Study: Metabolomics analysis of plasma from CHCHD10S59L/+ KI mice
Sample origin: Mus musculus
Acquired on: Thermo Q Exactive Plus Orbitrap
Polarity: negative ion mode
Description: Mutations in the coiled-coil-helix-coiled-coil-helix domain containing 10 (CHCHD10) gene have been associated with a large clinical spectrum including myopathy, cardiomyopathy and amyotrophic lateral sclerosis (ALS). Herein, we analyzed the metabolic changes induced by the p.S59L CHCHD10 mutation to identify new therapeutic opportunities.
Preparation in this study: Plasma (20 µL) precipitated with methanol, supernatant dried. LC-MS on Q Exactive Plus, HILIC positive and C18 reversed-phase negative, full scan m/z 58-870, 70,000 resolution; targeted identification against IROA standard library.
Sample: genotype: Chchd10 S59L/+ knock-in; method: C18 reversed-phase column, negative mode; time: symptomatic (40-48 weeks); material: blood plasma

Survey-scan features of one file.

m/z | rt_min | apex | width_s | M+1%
136.877 | 1.11 | 1.6e5 | 4 | -
177.040 | 1.12 | 1.7e5 | 16 | -
207.029 | 1.12 | 1.6e5 | 6 | -
368.679 | 1.12 | 1.5e5 | 8 | -
320.702 | 1.12 | 1.5e5 | 10 | -
234.820 | 1.12 | 1.4e5 | 5 | -
316.733 | 1.12 | 2.3e5 | 6 | -
99.924 | 1.12 | 5.9e5 | 2 | -
306.704 | 1.12 | 2.7e5 | 6 | -
169.833 | 1.12 | 1.9e5 | 16 | -
146.045 | 1.13 | 5.6e5 | 6 | -
314.736 | 1.13 | 4.4e5 | 7 | -
131.045 | 1.13 | 2.3e5 | 3 | -
88.039 | 1.13 | 2.2e5 | 5 | -
94.980 | 1.13 | 1.9e5 | 8 | -
416.686 | 1.13 | 1.7e5 | 10 | -
210.954 | 1.13 | 1.4e5 | 6 | -
140.082 | 1.13 | 7.9e5 | 5 | -
312.739 | 1.13 | 4.1e5 | 7 | -
174.886 | 1.13 | 3.6e5 | 7 | -
242.031 | 1.13 | 2.5e5 | 4 | -
296.737 | 1.13 | 2.2e5 | 10 | -
422.677 | 1.13 | 2.2e5 | 8 | -
129.018 | 1.13 | 1.6e5 | 10 | -
189.870 | 1.14 | 5.1e5 | 7 | -
245.043 | 1.14 | 3.5e5 | 14 | -
156.895 | 1.14 | 3.1e5 | 9 | -
305.919 | 1.14 | 1.9e5 | 8 | -
196.894 | 1.14 | 1.9e5 | 7 | -
257.812 | 1.14 | 1.8e5 | 5 | -
303.921 | 1.14 | 3.2e5 | 8 | -
312.880 | 1.14 | 2.2e5 | 3 | -
310.883 | 1.15 | 6.2e5 | 3 | -
99.924 | 1.15 | 6.1e5 | 2 | -
308.886 | 1.15 | 5.4e5 | 4 | -
316.708 | 1.15 | 4.2e5 | 11 | 21
209.030 | 1.15 | 1.9e5 | 13 | -
272.909 | 1.15 | 4.1e5 | 4 | -
277.770 | 1.15 | 2.5e5 | 6 | -
213.873 | 1.15 | 2.0e5 | 8 | -
148.043 | 1.16 | 8.6e5 | 4 | -
221.834 | 1.16 | 4.4e5 | 8 | -
314.711 | 1.16 | 2.9e5 | 10 | -
279.767 | 1.16 | 2.5e5 | 5 | -
275.917 | 1.16 | 3.4e5 | 4 | -
318.705 | 1.16 | 3.1e5 | 8 | 18
274.906 | 1.16 | 2.6e5 | 4 | -
176.883 | 1.16 | 1.4e5 | 7 | -
187.873 | 1.16 | 7.5e5 | 7 | -
322.768 | 1.16 | 3.3e5 | 6 | -
277.914 | 1.16 | 3.1e5 | 5 | -
438.574 | 1.16 | 3.0e5 | 7 | -
216.853 | 1.16 | 3.0e5 | 8 | -
219.845 | 1.16 | 2.0e5 | 5 | -
143.883 | 1.16 | 1.8e5 | 2 | -
239.798 | 1.16 | 1.8e5 | 5 | -
281.766 | 1.16 | 1.4e5 | 4 | -
430.586 | 1.17 | 4.4e5 | 7 | -
251.822 | 1.17 | 3.6e5 | 4 | -
199.899 | 1.17 | 2.5e5 | 4 | -
127.872 | 1.17 | 2.1e5 | 4 | -
414.612 | 1.17 | 6.9e5 | 7 | -
227.894 | 1.17 | 5.3e5 | 4 | -
332.797 | 1.17 | 2.8e5 | 4 | -
102.956 | 1.17 | 2.5e5 | 5 | -
408.016 | 1.17 | 2.0e5 | 10 | -
128.880 | 1.17 | 1.6e5 | 5 | -
334.794 | 1.17 | 1.6e5 | 4 | -
116.915 | 1.17 | 1.4e5 | 2 | -
413.650 | 1.18 | 8.9e5 | 5 | -
197.902 | 1.18 | 7.9e5 | 4 | -
235.926 | 1.18 | 6.1e5 | 3 | -
207.931 | 1.18 | 5.5e5 | 3 | -
144.922 | 1.18 | 3.9e5 | 4 | -
409.657 | 1.18 | 3.4e5 | 4 | -
417.644 | 1.18 | 2.2e5 | 8 | -
112.014 | 1.18 | 2.0e5 | 9 | -
342.825 | 1.18 | 1.4e5 | 3 | -
411.653 | 1.18 | 6.9e5 | 7 | -
208.825 | 1.18 | 1.5e5 | 8 | -
111.019 | 1.19 | 5.1e5 | 5 | -
415.648 | 1.19 | 4.6e5 | 8 | -
156.004 | 1.19 | 1.5e5 | 6 | -
186.928 | 1.19 | 1.5e5 | 2 | -
273.845 | 1.19 | 1.5e5 | 3 | -
358.762 | 1.19 | 1.5e5 | 2 | -
208.953 | 1.20 | 3.0e5 | 5 | -
283.052 | 1.20 | 1.6e5 | 3 | -
356.099 | 1.20 | 1.6e5 | 7 | -
271.849 | 1.20 | 1.5e5 | 2 | -
394.807 | 1.20 | 3.0e5 | 4 | -
207.832 | 1.20 | 2.8e5 | 5 | -
326.964 | 1.20 | 2.8e5 | 3 | -
392.810 | 1.20 | 2.5e5 | 5 | -
260.947 | 1.20 | 1.7e5 | 5 | -
300.040 | 1.20 | 1.6e5 | 9 | -
218.894 | 1.20 | 1.5e5 | 5 | -
197.733 | 1.20 | 1.4e5 | 4 | -
74.023 | 1.21 | 2.0e5 | 5 | -
198.924 | 1.21 | 1.8e5 | 2 | -
